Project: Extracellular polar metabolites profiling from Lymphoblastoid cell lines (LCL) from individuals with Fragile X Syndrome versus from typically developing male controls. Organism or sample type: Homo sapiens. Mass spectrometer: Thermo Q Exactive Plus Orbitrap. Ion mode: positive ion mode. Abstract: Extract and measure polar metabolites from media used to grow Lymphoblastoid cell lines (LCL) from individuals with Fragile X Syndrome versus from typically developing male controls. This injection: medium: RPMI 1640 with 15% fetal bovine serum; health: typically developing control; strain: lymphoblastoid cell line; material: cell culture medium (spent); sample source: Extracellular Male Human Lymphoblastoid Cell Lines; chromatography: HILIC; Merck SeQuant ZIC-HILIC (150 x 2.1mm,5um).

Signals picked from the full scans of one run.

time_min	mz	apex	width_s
11.06	224.979	3.5e4	6
11.06	344.075	2.6e4	10
11.06	186.185	2.4e4	16
11.06	181.097	1.7e4	13
11.08	164.920	2.5e5	10
11.08	213.148	2.2e4	10
11.11	289.980	1.2e5	15
11.11	147.113	9.2e4	15
11.11	331.007	7.1e4	16
11.11	262.897	6.5e4	6
11.11	291.975	5.3e4	18
11.11	333.002	3.5e4	12
11.11	278.909	3.1e4	9
11.11	111.075	2.4e4	12
11.11	181.014	2.1e4	15
11.13	236.957	7.9e4	20
11.13	300.891	5.0e4	13
11.13	120.066	3.6e4	47
11.13	182.081	2.8e4	26
11.13	281.938	2.5e4	10
11.13	110.097	2.4e4	29
11.15	142.948	4.2e5	98
11.15	236.998	9.0e4	15
11.15	237.955	6.8e4	16
11.15	120.081	5.0e4	114
11.15	130.155	3.8e4	35
11.15	151.035	2.9e4	16
11.15	180.138	2.8e4	29
11.15	165.068	2.7e4	31
11.15	303.920	2.6e4	9
11.15	157.170	2.6e4	10
11.15	356.956	2.5e4	15
11.15	290.978	2.4e4	13
11.15	209.154	1.9e4	6
11.18	262.907	1.3e5	32
11.18	382.865	4.9e4	19
11.18	313.175	3.0e4	23
11.18	169.097	2.5e4	47
11.18	340.884	2.4e4	10
11.18	197.128	2.2e4	10
